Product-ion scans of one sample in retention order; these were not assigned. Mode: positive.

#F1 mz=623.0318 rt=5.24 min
mass	269.924	289.931	331.943	351.952	373.956	393.963	413.972	415.965	455.983	457.978	475.990	477.985	540.004	541.006	558.015	623.032
Rel. Int.	0.05	0.06	0.09	0.07	0.04	0.19	0.11	0.11	0.17	0.06	0.20	0.35	0.97	0.09	0.29	1.00

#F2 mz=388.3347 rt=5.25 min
mass	88.042	114.063	132.076	133.078	150.089	283.250	284.253	388.335
Rel. Int.	0.06	0.12	0.68	0.11	0.07	1.00	0.14	0.21

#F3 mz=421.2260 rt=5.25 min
mass	112.962	130.975	146.959	148.987	167.000	205.018	211.123	221.030	223.038	321.137	393.961	419.272	421.223
Rel. Int.	0.18	0.82	0.38	1.00	0.37	0.14	0.12	0.16	0.17	0.35	0.22	0.23	0.84

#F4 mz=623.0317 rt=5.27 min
mass	289.930	331.943	351.950	353.948	373.956	393.963	413.971	415.967	455.983	457.979	475.988	477.986	540.004	541.008	558.016	559.016	623.032
Rel. Int.	0.06	0.11	0.09	0.04	0.04	0.19	0.13	0.12	0.18	0.06	0.19	0.34	0.95	0.09	0.30	0.04	1.00

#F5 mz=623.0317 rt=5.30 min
mass	289.930	331.943	351.950	353.946	393.963	413.970	415.967	455.983	457.978	475.989	477.985	540.003	541.006	558.016	623.031
Rel. Int.	0.05	0.09	0.07	0.04	0.19	0.12	0.13	0.18	0.05	0.21	0.35	0.99	0.10	0.32	1.00

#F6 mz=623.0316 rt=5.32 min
mass	289.930	331.944	351.950	353.948	393.964	395.958	413.971	415.967	455.982	457.978	475.991	477.985	540.004	541.007	558.014	623.032
Rel. Int.	0.06	0.08	0.07	0.04	0.20	0.04	0.14	0.13	0.16	0.05	0.19	0.36	0.96	0.09	0.30	1.00

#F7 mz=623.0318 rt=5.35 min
mass	269.922	287.937	289.931	291.926	331.943	351.950	352.935	353.946	373.957	393.963	413.972	415.967	455.982	457.981	475.990	477.986	540.004	541.006	558.015	559.018	623.031
Rel. Int.	0.04	0.04	0.06	0.04	0.10	0.09	0.04	0.05	0.04	0.23	0.12	0.13	0.19	0.06	0.19	0.36	1.00	0.08	0.31	0.04	0.94

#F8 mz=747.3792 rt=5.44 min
mass	194.981	195.063	360.178	489.276	518.279	534.276	537.304	568.281	691.317	693.330	730.370	745.479	747.376
Rel. Int.	0.02	0.03	0.03	0.02	0.02	0.03	0.04	0.03	0.04	0.02	0.03	0.03	1.00

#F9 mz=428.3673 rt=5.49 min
mass	309.267	310.271	311.276	324.314	428.367
Rel. Int.	1.00	0.27	0.07	0.05	0.06

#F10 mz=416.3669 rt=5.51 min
mass	283.251	284.252	297.267	298.270	416.365
Rel. Int.	0.47	0.09	1.00	0.23	0.07

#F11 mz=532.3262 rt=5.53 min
mass	102.062	226.135	311.284	312.287	408.335	421.236	529.349	530.347	532.331
Rel. Int.	0.10	0.04	1.00	0.34	0.05	0.06	0.09	0.04	0.22

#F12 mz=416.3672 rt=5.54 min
mass	283.250	284.254	297.267	298.270	416.367
Rel. Int.	0.73	0.14	1.00	0.27	0.12

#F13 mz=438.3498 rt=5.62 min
mass	114.064	132.076	133.080	183.127	229.139	309.267	323.284	326.193	395.159	396.162	397.163	438.349
Rel. Int.	0.06	0.61	0.05	0.03	0.03	0.02	0.03	0.02	0.38	0.08	0.03	1.00

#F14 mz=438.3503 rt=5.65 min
mass	88.043	132.076	133.080	211.127	229.139	299.249	309.266	326.193	395.157	396.166	398.240	436.304	438.349
Rel. Int.	0.03	0.70	0.08	0.04	0.06	0.02	0.06	0.02	0.20	0.03	0.05	0.04	1.00

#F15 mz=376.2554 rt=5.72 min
mass	86.028	91.022	98.029	105.040	117.042	118.044	119.058	120.058	130.978	131.060	132.065	145.077	146.080	157.080	159.093	160.097	171.094	185.112	244.153	376.254
Rel. Int.	0.24	0.08	0.04	0.04	0.28	0.03	0.70	0.06	0.03	0.11	0.04	1.00	0.12	0.06	0.58	0.08	0.06	0.13	0.04	0.14

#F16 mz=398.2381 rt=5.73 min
mass	283.248	297.270	298.267	340.344	398.238
Rel. Int.	0.04	0.06	0.04	0.03	1.00

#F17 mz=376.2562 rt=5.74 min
mass	86.028	91.022	112.049	117.041	118.045	119.058	120.062	129.043	131.060	134.079	143.063	145.077	146.081	159.094	167.002	171.093	230.135	289.187	376.255
Rel. Int.	0.09	0.06	0.04	0.27	0.03	0.74	0.11	0.06	0.14	0.03	0.03	1.00	0.11	0.52	0.03	0.07	0.03	0.04	0.10

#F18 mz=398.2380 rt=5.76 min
mass	105.003	283.247	297.266	311.282	398.238
Rel. Int.	0.08	0.13	0.16	0.12	1.00

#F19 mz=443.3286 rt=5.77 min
mass	84.050	123.088	309.263	443.329
Rel. Int.	0.05	0.03	0.04	1.00

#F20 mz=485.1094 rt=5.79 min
mass	485.108
Rel. Int.	1.00

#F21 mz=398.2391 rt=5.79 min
mass	217.087	283.257	311.281	312.285	398.237
Rel. Int.	0.07	0.09	0.50	0.10	1.00

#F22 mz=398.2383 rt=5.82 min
mass	283.249	311.284	312.287	398.238
Rel. Int.	0.05	1.00	0.19	0.70

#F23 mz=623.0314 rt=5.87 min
mass	289.932	291.927	329.947	331.943	333.942	351.951	353.949	393.964	413.971	415.967	455.983	457.976	475.989	477.985	540.004	541.006	558.014	623.031
Rel. Int.	0.05	0.04	0.04	0.10	0.04	0.09	0.04	0.20	0.13	0.14	0.18	0.06	0.21	0.33	1.00	0.10	0.32	0.93

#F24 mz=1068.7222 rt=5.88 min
mass	199.164	227.158	229.100	245.170	340.250	342.193	343.195	352.236	360.201	370.252	371.252	409.278	455.280	456.282	457.283	473.295	483.339	484.342	568.367	578.417	586.378	596.427	597.433	699.467	700.470	701.463	709.513	937.626
Rel. Int.	0.19	0.20	0.12	0.14	0.10	0.24	0.09	0.10	0.09	0.56	0.20	0.10	0.53	0.22	0.10	0.18	1.00	0.29	0.18	0.09	0.21	0.81	0.26	0.85	0.38	0.09	0.29	0.13

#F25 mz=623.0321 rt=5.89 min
mass	289.931	291.927	311.937	331.944	351.951	353.946	373.959	393.964	413.969	415.966	455.982	457.979	475.989	477.985	540.004	541.006	558.015	623.031
Rel. Int.	0.06	0.05	0.04	0.10	0.07	0.04	0.04	0.22	0.14	0.13	0.19	0.05	0.21	0.36	1.00	0.10	0.32	0.97

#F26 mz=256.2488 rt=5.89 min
mass	88.044	102.062	116.077	130.096	130.974	195.092	229.046	256.249
Rel. Int.	0.12	0.11	0.03	0.03	0.03	0.03	0.04	1.00

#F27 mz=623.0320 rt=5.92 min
mass	269.922	287.934	289.931	291.926	329.948	331.943	351.951	353.946	393.963	395.960	413.969	415.966	455.982	457.980	475.989	477.985	540.004	541.008	558.016	623.031
Rel. Int.	0.05	0.04	0.05	0.04	0.04	0.12	0.08	0.05	0.21	0.05	0.14	0.12	0.18	0.06	0.22	0.34	0.96	0.12	0.33	1.00

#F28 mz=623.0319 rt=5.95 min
mass	289.931	291.926	331.943	351.951	393.963	413.969	415.966	455.984	457.979	475.990	477.984	540.004	541.006	558.016	623.032
Rel. Int.	0.05	0.04	0.09	0.07	0.19	0.12	0.13	0.14	0.06	0.20	0.33	0.94	0.10	0.31	1.00

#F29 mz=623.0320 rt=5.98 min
mass	269.924	287.936	289.930	290.914	331.944	351.951	353.946	393.963	413.970	415.965	455.982	457.979	475.989	477.986	540.004	541.004	558.015	623.031
Rel. Int.	0.04	0.05	0.05	0.05	0.10	0.07	0.04	0.21	0.14	0.11	0.17	0.06	0.20	0.37	0.94	0.08	0.29	1.00

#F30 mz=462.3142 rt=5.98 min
mass	224.044	299.046	350.186	351.184	352.200	459.303	459.347	460.328	462.315
Rel. Int.	0.02	0.02	0.16	0.04	0.02	0.04	0.02	0.02	1.00

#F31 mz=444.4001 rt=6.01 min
mass	311.283	312.286	325.299	444.400
Rel. Int.	1.00	0.24	0.10	0.10

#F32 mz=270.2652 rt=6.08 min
mass	85.068	102.059	211.125	270.265
Rel. Int.	0.04	0.11	0.04	1.00

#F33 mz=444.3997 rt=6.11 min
mass	132.074	173.064	311.282	312.287	325.302	369.325	444.398
Rel. Int.	0.03	0.04	1.00	0.15	0.03	0.03	0.15

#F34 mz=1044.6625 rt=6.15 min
mass	1044.665
Rel. Int.	1.00

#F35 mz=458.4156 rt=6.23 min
mass	339.316	340.320	341.322	458.415
Rel. Int.	1.00	0.29	0.03	0.12

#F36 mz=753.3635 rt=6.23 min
mass	198.955	360.180	579.537	751.443	753.363
Rel. Int.	0.07	0.11	0.05	0.04	1.00

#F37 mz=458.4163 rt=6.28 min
mass	339.316	340.320	458.419
Rel. Int.	1.00	0.27	0.12

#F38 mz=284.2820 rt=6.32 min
mass	74.026	83.053	88.043	93.037	95.053	97.035	100.045	102.062	103.067	116.079	130.096	144.113	158.130	172.149	200.181	214.201	228.212	284.281
Rel. Int.	0.01	0.02	0.05	0.02	0.02	0.02	0.03	0.13	0.01	0.03	0.03	0.01	0.02	0.01	0.01	0.01	0.02	1.00

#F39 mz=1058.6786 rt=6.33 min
mass	1058.535	1058.680
Rel. Int.	0.01	1.00

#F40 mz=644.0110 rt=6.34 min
mass	255.216	256.222	283.249	284.250	311.285	312.292	341.292	640.586	640.936	641.429	641.598	641.936	642.432	644.002
Rel. Int.	0.21	0.09	0.87	0.23	0.14	0.05	0.05	0.05	0.13	1.00	0.08	0.74	0.36	0.07

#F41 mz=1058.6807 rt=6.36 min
mass	707.435	1058.680
Rel. Int.	0.01	1.00

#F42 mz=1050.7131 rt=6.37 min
mass	86.064	199.162	201.102	227.158	245.169	342.193	343.199	352.237	360.206	370.251	455.282	456.289	465.325	483.340	484.344	568.365	586.379	596.429	597.434	681.453	691.496	699.467	700.470	709.520	806.532	937.630	1032.696	1050.713
Rel. Int.	0.12	0.19	0.12	0.27	0.17	0.47	0.14	0.26	0.12	0.15	0.56	0.17	0.19	0.43	0.18	0.20	0.14	0.34	0.21	0.12	0.11	1.00	0.40	0.20	0.12	0.25	0.19	0.96

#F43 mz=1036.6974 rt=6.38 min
mass	86.064	199.162	227.158	229.101	231.153	342.194	352.240	370.250	409.276	455.281	456.286	459.276	465.328	469.325	483.340	568.370	572.365	578.417	582.410	596.428	667.439	685.451	686.452	699.467	709.511	923.611	1018.684	1036.697
Rel. Int.	0.12	0.10	0.30	0.14	0.14	0.39	0.25	0.16	0.10	0.53	0.14	0.13	0.19	0.11	0.19	0.17	0.12	0.12	0.20	0.19	0.11	1.00	0.36	0.16	0.12	0.15	0.18	0.89

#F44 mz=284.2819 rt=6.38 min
mass	81.039	88.044	95.055	102.061	116.080	130.096	284.282
Rel. Int.	0.02	0.11	0.03	0.07	0.06	0.03	1.00

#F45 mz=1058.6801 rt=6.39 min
mass	1058.521	1058.680
Rel. Int.	0.01	1.00

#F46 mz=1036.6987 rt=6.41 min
mass	86.064	199.163	227.160	229.101	342.192	346.187	352.239	370.254	455.282	456.284	459.274	465.329	483.339	540.376	554.355	572.360	578.415	582.407	596.428	667.446	685.451	686.454	699.460	810.533	923.608	1008.703	1018.680	1036.696
Rel. Int.	0.11	0.12	0.31	0.10	0.33	0.10	0.21	0.11	0.48	0.09	0.12	0.20	0.24	0.10	0.11	0.10	0.15	0.16	0.16	0.13	0.87	0.30	0.12	0.10	0.12	0.11	0.10	1.00

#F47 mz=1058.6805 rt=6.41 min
mass	381.287	1058.680
Rel. Int.	0.03	1.00

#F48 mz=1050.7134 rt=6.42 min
mass	199.161	227.159	229.102	245.171	342.193	352.240	370.251	455.281	456.285	465.327	473.295	483.339	568.369	578.415	586.380	596.426	597.428	681.455	699.468	700.470	701.471	709.514	824.540	937.630	938.631	1022.720	1032.702	1050.713
Rel. Int.	0.10	0.26	0.10	0.11	0.30	0.18	0.15	0.56	0.13	0.20	0.11	0.28	0.23	0.13	0.15	0.30	0.10	0.11	1.00	0.41	0.10	0.15	0.10	0.17	0.10	0.10	0.14	0.82

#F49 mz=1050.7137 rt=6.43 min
mass	86.064	199.162	227.159	229.101	245.171	342.193	352.240	360.203	370.252	455.282	456.287	465.328	473.295	483.339	568.368	578.417	586.382	596.427	597.429	681.455	699.467	700.471	709.513	824.541	937.628	938.630	1032.700	1050.713
Rel. Int.	0.14	0.13	0.24	0.12	0.12	0.37	0.22	0.09	0.18	0.55	0.11	0.19	0.12	0.28	0.19	0.15	0.12	0.34	0.12	0.12	1.00	0.36	0.14	0.12	0.18	0.11	0.11	0.83

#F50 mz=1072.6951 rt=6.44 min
mass	1072.696
Rel. Int.	1.00

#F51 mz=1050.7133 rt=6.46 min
mass	86.064	199.161	227.159	229.102	245.170	342.193	352.239	360.204	370.251	409.275	455.282	456.286	465.329	473.293	483.340	568.370	578.416	586.380	596.426	597.429	681.455	699.467	700.469	709.514	824.543	937.628	1032.702	1050.713
Rel. Int.	0.15	0.16	0.28	0.13	0.12	0.39	0.23	0.11	0.20	0.10	0.63	0.13	0.21	0.13	0.33	0.22	0.15	0.13	0.33	0.11	0.12	1.00	0.39	0.16	0.11	0.19	0.12	0.85

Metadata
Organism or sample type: Staphylococcus sp.
Instrument: impact HD
Setting: human skin isolate
Material: culture extract of skin isolate
Medium: TSB
Extract: SPE HLB, 100% MeOH elution
Title: Human Skin Microbiome Isolates
